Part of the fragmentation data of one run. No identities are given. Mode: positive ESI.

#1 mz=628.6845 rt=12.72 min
628.687 100 | 243.150 3 | 608.682 2 | 613.993 2 | 608.705 2 | 609.378 2 | 609.044 2 | 566.368 1
549.672 1 | 472.302 1 | 314.865 1 | 89.056 1 | 279.815 1 | 309.187 1 | 593.699 1

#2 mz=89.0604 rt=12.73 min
56.942 100 | 71.927 58

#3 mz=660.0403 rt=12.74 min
660.040 100 | 638.693 2 | 645.689 1 | 654.167 1 | 644.005 1 | 595.659 1 | 89.057 1 | 618.651 1
653.019 1 | 569.324 1

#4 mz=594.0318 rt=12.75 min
594.032 100 | 265.166 3 | 243.151 3 | 353.215 3 | 445.415 2 | 219.122 1 | 352.210 1 | 561.787 1
155.098 1 | 397.244 1 | 89.056 1 | 441.271 1 | 385.817 1 | 199.143 1 | 400.708 1 | 124.078 1
444.921 1 | 221.142 1 | 199.121 1 | 309.187 1 | 375.732 1 | 500.293 1 | 133.086 1 | 441.295 1
581.518 1

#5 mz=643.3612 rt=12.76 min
643.360 100 | 623.705 5 | 254.141 4 | 623.382 3 | 638.668 2 | 639.699 2 | 641.759 2 | 624.033 2
608.371 1 | 638.050 1 | 221.141 1 | 561.802 1 | 177.111 1

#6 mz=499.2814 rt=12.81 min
499.280 100 | 495.543 3 | 490.291 2 | 489.529 2 | 487.537 2 | 484.541 2 | 367.875 2 | 454.066 2
221.142 2 | 495.780 1 | 133.087 1 | 477.926 1 | 484.276 1 | 495.296 1 | 318.941 1 | 351.700 1
243.156 1 | 307.163 1 | 263.135 1 | 494.280 1 | 495.801 1 | 353.225 1 | 441.271 1

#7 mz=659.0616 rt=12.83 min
659.062 100 | 89.061 6 | 133.085 5 | 221.143 4 | 131.071 3 | 653.708 3 | 638.371 3 | 657.084 3
652.004 2 | 653.160 2 | 254.139 2 | 301.843 2 | 653.043 2 | 329.854 2 | 638.713 2 | 592.440 2
638.734 2 | 412.932 1 | 67.014 1 | 397.211 1 | 653.355 1 | 287.684 1 | 524.624 1 | 575.367 1
427.765 1

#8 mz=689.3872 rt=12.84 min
689.390 100 | 89.058 3 | 674.710 2 | 166.092 2 | 199.094 1 | 259.162 1 | 436.459 1 | 79.054 1
352.222 1 | 651.689 1 | 660.404 1 | 91.056 1 | 650.673 1 | 80.059 1 | 210.120 1 | 683.039 1
350.221 1 | 219.138 1 | 288.150 1 | 157.105 1 | 81.032 1

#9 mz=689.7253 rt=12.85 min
689.725 100 | 674.703 2 | 680.543 1 | 681.800 1 | 686.556 1 | 683.727 1

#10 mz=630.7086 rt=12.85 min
630.707 100 | 89.062 4 | 331.201 4 | 628.517 3 | 628.780 3 | 133.085 3 | 441.270 3 | 496.788 3
221.138 2 | 593.183 2 | 615.308 2 | 265.167 2 | 254.142 2 | 621.142 1 | 527.317 1 | 615.341 1
544.218 1 | 538.323 1 | 243.150 1 | 629.102 1 | 177.108 1 | 628.589 1

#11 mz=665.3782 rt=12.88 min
665.378 100 | 663.592 6 | 646.496 5 | 650.555 5 | 364.806 5 | 646.068 4 | 622.370 4 | 646.343 4
318.207 4 | 240.116 4 | 277.819 3 | 73.063 3 | 645.377 3 | 131.071 3 | 620.737 3 | 568.511 2
663.713 2 | 615.353 2 | 663.749 2 | 632.159 2 | 643.680 2 | 265.161 2 | 371.220 2 | 659.699 2
133.084 2

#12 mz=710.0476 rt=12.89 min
710.050 100 | 695.042 12 | 694.710 10 | 706.469 3 | 695.375 3 | 708.086 3 | 704.915 3 | 700.487 3
672.857 3 | 690.399 3 | 555.801 3 | 439.222 2 | 701.405 2 | 675.537 2 | 657.531 1 | 666.140 1
695.107 1 | 704.429 1 | 688.722 1 | 339.203 1 | 686.662 1 | 614.258 1 | 708.212 1 | 571.985 1
639.099 1 | 690.031 1 | 706.625 1 | 708.151 1

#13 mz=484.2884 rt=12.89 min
89.060 100 | 133.086 27 | 102.067 17 | 87.046 13 | 177.112 12 | 73.030 11 | 124.080 10 | 468.782 6
146.090 5 | 188.107 5 | 73.067 5 | 67.015 5 | 90.064 5 | 111.036 4 | 303.132 4 | 167.081 3
116.080 3 | 481.258 3 | 134.087 3 | 117.094 3 | 199.094 3 | 111.058 3 | 349.175 2 | 437.235 2
305.156 2 | 379.719 2 | 131.069 2 | 189.042 2

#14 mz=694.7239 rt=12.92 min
694.722 100 | 690.641 6 | 673.039 4 | 673.378 4 | 175.088 3 | 683.135 3 | 680.029 3 | 687.238 3
675.069 3 | 133.089 3 | 680.373 2 | 674.039 2 | 507.299 2 | 680.295 2 | 675.395 2 | 688.252 1
675.104 1 | 131.071 1 | 681.663 1 | 297.168 1 | 380.187 1 | 165.086 1 | 578.304 1 | 189.038 1
321.118 1 | 677.372 1 | 625.903 1 | 692.962 1

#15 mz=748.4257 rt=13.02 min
748.426 100 | 746.164 2 | 734.753 1 | 733.743 1 | 746.742 1 | 745.664 1 | 708.613 1 | 570.845 1
589.457 1 | 734.077 1 | 315.190 1 | 729.277 1

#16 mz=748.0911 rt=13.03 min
748.091 100 | 733.408 2 | 89.061 1 | 83.051 1 | 90.063 1 | 221.116 1 | 133.086 1 | 109.064 1
144.077 1 | 81.034 1 | 673.572 1 | 733.735 1 | 141.092 1 | 289.169 1 | 223.124 1 | 308.176 1
377.252 1 | 135.094 1 | 426.220 1 | 706.005 1 | 741.055 1 | 163.112 1 | 178.097 1 | 221.140 1
177.113 1 | 558.779 1 | 161.095 1 | 469.260 1

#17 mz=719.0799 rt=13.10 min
719.081 100 | 672.583 4 | 672.878 4 | 716.950 3 | 678.716 2 | 714.155 2 | 89.059 2 | 221.137 2
682.954 2 | 711.230 1 | 683.256 1 | 717.564 1 | 668.011 1 | 167.103 1 | 717.322 1

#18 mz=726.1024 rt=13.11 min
726.100 100 | 721.495 5 | 279.822 5 | 719.666 5 | 685.787 5 | 724.182 4 | 722.415 4 | 718.590 4
675.611 4 | 723.854 4 | 722.947 4 | 89.056 4 | 653.297 3 | 107.089 3 | 283.172 3 | 723.579 3
721.567 3 | 529.328 3 | 676.388 3 | 611.353 3 | 419.249 2 | 246.139 2 | 714.566 2 | 79.053 2
660.774 2 | 708.684 2 | 537.795 2 | 221.142 2

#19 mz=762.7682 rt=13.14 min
762.767 100 | 709.589 2 | 757.295 2 | 571.703 2 | 758.680 2 | 459.284 2 | 532.327 1 | 267.057 1
758.770 1 | 566.476 1

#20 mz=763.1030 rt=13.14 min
763.100 100 | 760.387 2 | 712.509 2 | 755.440 2 | 741.828 2 | 447.753 1 | 691.688 1 | 748.420 1
750.221 1 | 686.050 1

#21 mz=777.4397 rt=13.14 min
777.443 100 | 771.917 2 | 775.688 2 | 771.557 2 | 775.236 2 | 775.609 2 | 770.856 2 | 755.774 2
774.305 1 | 210.121 1 | 706.144 1 | 425.319 1 | 741.776 1

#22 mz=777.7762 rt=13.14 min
777.777 100 | 772.160 3 | 772.070 2 | 598.744 2 | 775.679 2 | 773.684 1 | 636.633 1 | 750.906 1

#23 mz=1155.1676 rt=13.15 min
1155.168 100 | 961.099 2 | 998.341 1 | 994.604 1 | 113.077 1 | 668.909 1 | 1141.173 1

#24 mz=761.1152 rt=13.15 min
761.114 100 | 757.797 3 | 709.950 2 | 749.115 2 | 753.723 2 | 759.199 2 | 757.522 2 | 353.201 2
548.061 2 | 755.437 1 | 669.989 1 | 133.085 1 | 741.434 1 | 714.476 1 | 387.926 1 | 662.068 1
562.842 1 | 613.171 1 | 757.377 1 | 759.615 1 | 270.089 1 | 740.025 1 | 89.068 1 | 757.592 1
755.801 1 | 727.419 1

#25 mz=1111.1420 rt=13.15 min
1111.142 100 | 1108.859 3 | 1108.390 1 | 1104.921 1 | 1105.306 1 | 1104.978 1

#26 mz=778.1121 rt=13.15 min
778.111 100 | 776.293 3 | 774.674 2 | 770.846 2 | 64.944 2 | 89.060 2 | 665.046 2 | 718.825 1
741.395 1 | 559.759 1 | 686.078 1

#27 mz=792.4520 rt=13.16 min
792.451 100 | 788.274 2 | 777.844 2 | 785.630 2 | 777.441 2 | 774.980 2 | 790.899 2 | 788.617 2
787.482 1 | 785.749 1 | 726.295 1 | 771.640 1 | 787.131 1

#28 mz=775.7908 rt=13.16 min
775.791 100 | 773.888 5 | 133.085 3 | 773.264 3 | 773.137 3 | 771.178 3 | 768.103 3 | 768.300 3
773.639 2 | 188.103 2 | 770.769 2 | 626.991 2 | 773.972 1 | 676.776 1 | 265.160 1 | 770.463 1
89.057 1 | 768.717 1 | 768.413 1 | 774.055 1 | 768.188 1

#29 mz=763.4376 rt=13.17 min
763.436 100 | 759.907 3 | 756.817 3 | 756.050 3 | 760.899 3 | 717.547 3 | 696.453 2 | 177.110 2
254.139 2 | 748.226 1 | 759.853 1 | 748.091 1 | 119.083 1 | 760.004 1 | 708.534 1 | 507.294 1
757.357 1

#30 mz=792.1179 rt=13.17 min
792.119 100 | 789.616 3 | 788.085 2 | 788.019 2 | 730.902 2 | 771.641 2 | 740.354 2 | 788.763 2
786.712 2 | 785.100 2 | 753.254 1 | 771.726 1 | 730.178 1 | 787.033 1 | 463.274 1

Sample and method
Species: Mus musculus
MS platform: 6545 Q-TOF LC/MS
This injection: treatment: no ARDS, untreated; material: bronchoalveolar lavage fluid; latitude and longitude as deposited: 40.00 N, 83.02 W; extract: chloroform-methanol-water (1:3:1); health: healthy
Project: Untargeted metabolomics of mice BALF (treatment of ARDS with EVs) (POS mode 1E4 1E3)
